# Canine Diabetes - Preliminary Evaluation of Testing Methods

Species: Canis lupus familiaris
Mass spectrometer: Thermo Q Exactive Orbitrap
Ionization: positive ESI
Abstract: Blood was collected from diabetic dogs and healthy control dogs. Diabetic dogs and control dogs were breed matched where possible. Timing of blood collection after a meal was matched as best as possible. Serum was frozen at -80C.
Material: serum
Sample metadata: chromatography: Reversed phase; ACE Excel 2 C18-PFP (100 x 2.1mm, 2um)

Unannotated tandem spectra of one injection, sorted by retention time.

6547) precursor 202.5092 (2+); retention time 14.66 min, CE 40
Mz = { 56.4714, 102.0009, 123.9368, 139.2176, 155.6060, 166.0560, 276.9073, 355.8464 };
RelativeIntensity = { 67, 100, 74, 70, 73, 77, 73, 79 };

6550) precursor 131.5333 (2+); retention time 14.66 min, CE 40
Mz = { 88.0043, 89.0021, 97.0096, 98.0072, 99.5121, 106.0146, 108.5174, 115.9638, 116.9719, 133.9744 };
RelativeIntensity = { 60, 15, 100, 26, 20, 15, 12, 22, 9, 14 };

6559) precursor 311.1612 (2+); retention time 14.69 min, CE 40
Mz = { 57.0702, 69.0701, 71.0858, 81.0698, 86.0966, 104.1071, 121.3627, 137.6220, 259.0830, 374.9652 };
RelativeIntensity = { 100, 47, 58, 55, 65, 46, 43, 42, 44, 43 };

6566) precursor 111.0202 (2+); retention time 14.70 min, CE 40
Mz = { 87.0041, 88.0044, 89.0017, 92.0828, 97.0095, 98.0073, 106.0149, 115.9639, 116.9718, 133.9745 };
RelativeIntensity = { 15, 85, 8, 7, 100, 19, 7, 40, 7, 18 };

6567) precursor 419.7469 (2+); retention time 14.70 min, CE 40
Mz = { 71.0730, 86.0966, 124.9995, 140.9844, 155.0004, 163.0151, 167.0005, 184.0738, 478.3268, 479.3300 };
RelativeIntensity = { 20, 100, 35, 21, 17, 14, 8, 41, 59, 19 };

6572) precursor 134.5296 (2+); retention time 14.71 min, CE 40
Mz = { 90.0006, 91.0004, 99.0060, 100.0058, 101.5087, 102.5083, 108.0114, 110.5137, 119.9572, 137.9674 };
RelativeIntensity = { 65, 34, 100, 62, 24, 16, 12, 12, 21, 14 };

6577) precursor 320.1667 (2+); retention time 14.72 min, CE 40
Mz = { 59.6672, 93.2414, 115.3824, 145.4131, 235.8256, 424.3855 };
RelativeIntensity = { 76, 87, 81, 87, 83, 100 };

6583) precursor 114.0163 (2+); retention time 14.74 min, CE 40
Mz = { 71.0290, 74.0602, 80.0343, 83.0605, 90.0007, 91.0008, 99.0060, 100.0055, 119.9574, 121.9661 };
RelativeIntensity = { 100, 17, 13, 39, 61, 42, 76, 52, 16, 16 };

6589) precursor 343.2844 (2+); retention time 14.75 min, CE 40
Mz = { 57.0702, 78.1600, 82.0651, 86.0966, 105.0334, 124.9995, 184.0735, 262.2538, 264.2687, 429.4419 };
RelativeIntensity = { 9, 7, 12, 48, 12, 45, 100, 11, 50, 8 };

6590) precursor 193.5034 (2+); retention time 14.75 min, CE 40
Mz = { 84.9378, 102.1275, 102.9481, 117.6998, 125.9642, 135.0437, 155.9743, 178.9909, 198.3208, 378.5232 };
RelativeIntensity = { 14, 14, 23, 12, 56, 100, 55, 25, 12, 14 };

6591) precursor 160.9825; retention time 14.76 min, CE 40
Mz = { 52.9580, 120.0558, 132.9908 };
RelativeIntensity = { 51, 100, 61 };

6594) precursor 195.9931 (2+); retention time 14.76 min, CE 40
Mz = { 51.9403, 68.9429, 95.0492, 102.9483, 125.9642, 143.9747, 149.9615, 155.9743, 167.9721, 178.9909 };
RelativeIntensity = { 26, 70, 46, 67, 84, 53, 38, 100, 24, 25 };

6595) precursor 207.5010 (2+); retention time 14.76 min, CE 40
Mz = { 68.9429, 84.9597, 102.7086, 102.9701, 115.9638, 116.9712, 120.9806, 133.9745, 155.9742, 269.0606 };
RelativeIntensity = { 12, 100, 6, 27, 26, 9, 8, 8, 7, 6 };

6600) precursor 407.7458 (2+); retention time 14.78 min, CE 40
Mz = { 57.0700, 71.0731, 86.0967, 92.0753, 124.9998, 163.0160, 184.0731, 288.1007, 478.3254, 796.5930 };
RelativeIntensity = { 19, 14, 100, 22, 36, 13, 62, 12, 53, 12 };

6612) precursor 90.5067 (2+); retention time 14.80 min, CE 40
Mz = { 58.9720, 88.1149, 111.4094, 128.1156, 162.7809 };
RelativeIntensity = { 93, 78, 94, 99, 100 };

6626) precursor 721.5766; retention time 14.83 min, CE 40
Mz = { 86.0966, 184.0734, 301.8993, 375.9100, 397.2762, 463.4424, 481.3824, 721.5771 };
RelativeIntensity = { 40, 95, 28, 27, 42, 30, 29, 100 };

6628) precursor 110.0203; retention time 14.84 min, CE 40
Mz = { 69.0447, 71.9405, 74.9976, 84.0027, 86.0061, 87.0040, 88.0040, 96.0092, 97.0094, 106.0147 };
RelativeIntensity = { 7, 5, 12, 9, 5, 100, 24, 27, 56, 9 };

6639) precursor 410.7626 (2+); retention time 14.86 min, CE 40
Mz = { 86.0966, 124.9999, 168.9270, 343.1953, 361.2057, 402.6256, 478.3263, 566.9823, 711.1563, 814.1650 };
RelativeIntensity = { 93, 20, 16, 100, 17, 20, 29, 18, 17, 17 };

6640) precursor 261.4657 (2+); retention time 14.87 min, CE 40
Mz = { 54.6511, 68.2096, 91.9088, 93.8187, 142.4122, 153.8934, 206.9726, 333.6636, 403.4079, 501.6427 };
RelativeIntensity = { 88, 84, 84, 85, 75, 87, 100, 92, 95, 90 };

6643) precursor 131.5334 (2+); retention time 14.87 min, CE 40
Mz = { 88.0041, 89.0021, 97.0096, 98.0072, 99.5121, 106.0146, 108.5174, 115.9638, 116.9718, 133.9745 };
RelativeIntensity = { 59, 14, 100, 26, 23, 15, 12, 22, 9, 15 };

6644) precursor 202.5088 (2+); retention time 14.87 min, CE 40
Mz = { 58.1375, 75.3029, 92.0820, 115.6972, 142.9664, 143.0525, 188.9350, 340.7043, 342.9856, 358.8123 };
RelativeIntensity = { 72, 72, 88, 81, 80, 71, 76, 82, 95, 100 };

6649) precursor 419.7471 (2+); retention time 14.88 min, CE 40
Mz = { 71.0730, 86.0964, 124.9995, 140.9842, 154.9997, 163.0159, 169.0161, 184.0734, 478.3266, 479.3335 };
RelativeIntensity = { 25, 100, 34, 19, 16, 23, 15, 36, 59, 14 };

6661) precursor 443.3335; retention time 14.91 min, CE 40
Mz = { 71.0731, 86.0963, 93.0364, 131.0004, 163.0158, 184.0723, 306.9363, 424.3941, 425.3983, 443.3335 };
RelativeIntensity = { 12, 43, 14, 10, 11, 11, 10, 35, 11, 100 };

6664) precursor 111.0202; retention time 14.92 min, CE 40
Mz = { 87.0040, 88.0042, 89.0021, 97.0096, 98.0070, 106.0146 };
RelativeIntensity = { 22, 77, 7, 100, 11, 5 };

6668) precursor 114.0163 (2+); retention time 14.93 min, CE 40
Mz = { 71.0293, 74.0599, 80.0343, 83.0605, 90.0005, 91.0007, 99.0061, 100.0055, 119.9572, 121.9661 };
RelativeIntensity = { 64, 37, 34, 68, 90, 47, 100, 45, 34, 17 };

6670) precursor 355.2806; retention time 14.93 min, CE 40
Mz = { 158.2048, 184.0733, 218.8677, 308.8989, 355.2828 };
RelativeIntensity = { 2, 3, 3, 4, 100 };

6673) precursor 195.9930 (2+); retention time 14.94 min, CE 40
Mz = { 51.9404, 68.9427, 95.0491, 102.9482, 125.9642, 143.9745, 149.9614, 155.9746, 172.9772, 178.9910 };
RelativeIntensity = { 39, 40, 23, 60, 75, 35, 43, 100, 22, 35 };

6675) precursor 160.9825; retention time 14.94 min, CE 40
Mz = { 65.0325, 92.0761, 120.0554, 133.0757, 142.9672 };
RelativeIntensity = { 48, 52, 100, 54, 53 };

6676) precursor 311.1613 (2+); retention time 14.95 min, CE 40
Mz = { 71.0860, 83.5426, 84.0652, 107.0606, 305.6803, 329.7156, 396.9092, 576.3691 };
RelativeIntensity = { 82, 79, 73, 100, 80, 76, 89, 95 };

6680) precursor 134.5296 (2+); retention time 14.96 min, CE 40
Mz = { 90.0008, 91.0005, 99.0060, 100.0058, 101.5086, 102.5084, 108.0115, 119.9572, 120.9651, 137.9678 };
RelativeIntensity = { 60, 39, 100, 62, 21, 15, 14, 22, 11, 12 };

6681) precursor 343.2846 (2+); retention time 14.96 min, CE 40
Mz = { 57.0702, 60.0812, 82.0651, 86.0966, 124.9997, 184.0733, 193.7828, 264.2686, 324.7277, 532.3928 };
RelativeIntensity = { 12, 11, 10, 55, 44, 100, 9, 58, 10, 9 };

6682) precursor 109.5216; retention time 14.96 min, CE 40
Mz = { 69.0449, 71.9402, 72.9370, 74.9978, 77.9989, 84.0029, 87.0040, 96.0093, 98.0135 };
RelativeIntensity = { 4, 7, 5, 23, 5, 14, 100, 25, 8 };

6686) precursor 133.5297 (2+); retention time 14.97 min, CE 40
Mz = { 89.0021, 90.0007, 98.0073, 98.5080, 99.0060, 100.5100, 107.0124, 109.5155, 117.9594, 135.9698 };
RelativeIntensity = { 68, 21, 100, 12, 34, 23, 12, 11, 23, 17 };

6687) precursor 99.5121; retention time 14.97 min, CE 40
Mz = { 55.0546, 56.0497, 57.0451, 58.0290, 58.0655, 72.0445 };
RelativeIntensity = { 52, 64, 74, 62, 49, 100 };

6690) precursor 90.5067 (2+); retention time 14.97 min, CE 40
Mz = { 51.7730, 53.3642, 68.8895, 71.8656, 74.9549, 98.0035, 144.2074 };
RelativeIntensity = { 94, 97, 95, 91, 90, 100, 100 };

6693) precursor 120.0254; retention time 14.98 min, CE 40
Mz = { 60.0446 };
RelativeIntensity = { 100 };

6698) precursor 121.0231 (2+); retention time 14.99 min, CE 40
Mz = { 53.0731, 60.2248, 62.3542, 71.5291, 81.0446, 83.2340, 94.0396, 129.3267, 160.4170, 177.0236 };
RelativeIntensity = { 65, 71, 69, 78, 82, 72, 100, 74, 68, 73 };

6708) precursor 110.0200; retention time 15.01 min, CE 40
Mz = { 69.0449, 71.9404, 74.9978, 84.0030, 87.0039, 88.0042, 96.0094, 97.0095, 98.0137, 106.0147 };
RelativeIntensity = { 7, 7, 21, 15, 100, 55, 30, 79, 6, 16 };

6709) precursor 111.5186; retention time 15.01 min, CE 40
Mz = { 88.0040, 89.0021, 92.0762, 97.0096, 98.0073, 106.0147 };
RelativeIntensity = { 58, 26, 25, 100, 49, 25 };

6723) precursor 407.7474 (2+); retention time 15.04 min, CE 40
Mz = { 57.0702, 71.0858, 86.0964, 93.0367, 124.9998, 184.0735, 189.0061, 350.2156, 478.3263, 760.0095 };
RelativeIntensity = { 14, 13, 100, 31, 19, 49, 11, 10, 47, 10 };

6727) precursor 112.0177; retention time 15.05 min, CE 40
Mz = { 88.0041, 89.0021, 97.0097, 98.0074, 107.9322 };
RelativeIntensity = { 45, 31, 100, 56, 8 };

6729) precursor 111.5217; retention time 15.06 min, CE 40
Mz = { 57.9604, 77.9305, 88.0040, 89.0021, 97.0097, 98.0070, 106.0146 };
RelativeIntensity = { 5, 5, 81, 33, 100, 54, 18 };

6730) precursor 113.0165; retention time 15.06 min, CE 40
Mz = { 83.0599, 89.0021, 90.0008, 98.0070, 99.0060, 107.0119 };
RelativeIntensity = { 15, 56, 10, 100, 20, 11 };

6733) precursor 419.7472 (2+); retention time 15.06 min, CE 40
Mz = { 71.0730, 86.0966, 98.9842, 124.9995, 140.9844, 154.9998, 163.0160, 167.0003, 184.0729, 478.3281 };
RelativeIntensity = { 24, 100, 11, 35, 22, 13, 19, 14, 36, 47 };

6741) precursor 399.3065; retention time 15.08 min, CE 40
Mz = { 56.9652, 57.0704, 117.9599, 184.0734, 299.2195, 334.8454, 399.3086 };
RelativeIntensity = { 4, 6, 7, 8, 5, 5, 100 };

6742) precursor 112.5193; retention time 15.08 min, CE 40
Mz = { 59.9306, 83.0605, 89.0019, 90.0008, 97.0100, 98.0071, 99.0056, 103.8488, 107.0128 };
RelativeIntensity = { 6, 7, 42, 8, 6, 100, 10, 5, 11 };

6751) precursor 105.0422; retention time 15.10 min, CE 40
Mz = { 58.0655, 60.0810, 64.0159, 105.0450 };
RelativeIntensity = { 12, 11, 92, 100 };

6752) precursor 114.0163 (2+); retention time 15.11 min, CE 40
Mz = { 71.0293, 73.0760, 74.0600, 80.0344, 83.0604, 90.0008, 91.0007, 99.0063, 100.0059, 119.9572 };
RelativeIntensity = { 41, 14, 30, 17, 84, 65, 52, 100, 63, 16 };

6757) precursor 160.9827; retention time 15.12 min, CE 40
Mz = { 120.0558, 146.0826 };
RelativeIntensity = { 100, 49 };

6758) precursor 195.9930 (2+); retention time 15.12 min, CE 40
Mz = { 51.9404, 68.9428, 85.9457, 95.0492, 102.9486, 125.9643, 143.9747, 149.9615, 155.9746, 178.9902 };
RelativeIntensity = { 30, 29, 28, 28, 65, 72, 55, 48, 100, 47 };

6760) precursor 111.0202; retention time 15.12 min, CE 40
Mz = { 87.0040, 88.0042, 97.0096, 98.0073, 106.0150 };
RelativeIntensity = { 25, 75, 100, 13, 11 };

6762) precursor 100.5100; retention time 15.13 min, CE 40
Mz = { 59.0606, 60.0448 };
RelativeIntensity = { 24, 100 };

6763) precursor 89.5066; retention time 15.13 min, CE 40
Mz = { 66.6982, 69.8750, 72.0810, 74.0693 };
RelativeIntensity = { 81, 87, 100, 84 };

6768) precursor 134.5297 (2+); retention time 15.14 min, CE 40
Mz = { 90.0008, 91.0006, 99.0059, 100.0058, 101.5085, 102.5083, 108.0114, 110.5139, 119.9572, 137.9676 };
RelativeIntensity = { 44, 28, 100, 59, 29, 13, 17, 14, 18, 20 };

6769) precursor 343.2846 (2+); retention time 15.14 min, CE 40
Mz = { 60.0810, 82.0651, 86.0966, 124.9999, 184.0733, 264.2693, 334.5063, 439.5173, 494.3188, 607.9829 };
RelativeIntensity = { 12, 14, 64, 37, 100, 56, 11, 10, 10, 10 };

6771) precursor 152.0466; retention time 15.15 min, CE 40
Mz = { 88.0043, 89.0021, 97.0095, 98.0072, 106.0145, 111.0202, 115.9638, 116.9719, 117.9594, 133.9745 };
RelativeIntensity = { 82, 20, 100, 27, 11, 14, 25, 10, 6, 17 };

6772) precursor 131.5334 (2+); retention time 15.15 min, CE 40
Mz = { 88.0041, 89.0019, 97.0096, 98.0072, 99.5121, 106.0146, 108.5174, 115.9638, 116.9719, 133.9744 };
RelativeIntensity = { 61, 16, 100, 28, 25, 15, 13, 20, 9, 15 };

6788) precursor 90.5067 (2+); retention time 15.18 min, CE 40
Mz = { 54.2293, 55.2805, 67.0184, 136.8961, 144.4058, 165.8235 };
RelativeIntensity = { 79, 85, 88, 81, 100, 84 };

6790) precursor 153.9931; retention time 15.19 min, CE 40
Mz = { 89.0021, 90.0007, 98.0072, 99.0062, 101.0114, 107.0124, 112.0179, 117.9596, 118.9675, 135.9701 };
RelativeIntensity = { 68, 16, 100, 25, 9, 13, 12, 26, 8, 19 };

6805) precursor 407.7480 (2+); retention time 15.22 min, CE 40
Mz = { 57.0703, 69.0700, 71.0857, 86.0965, 111.1169, 149.0233, 150.0266, 167.0338, 184.0732, 478.3273 };
RelativeIntensity = { 13, 21, 10, 7, 4, 100, 8, 7, 6, 3 };
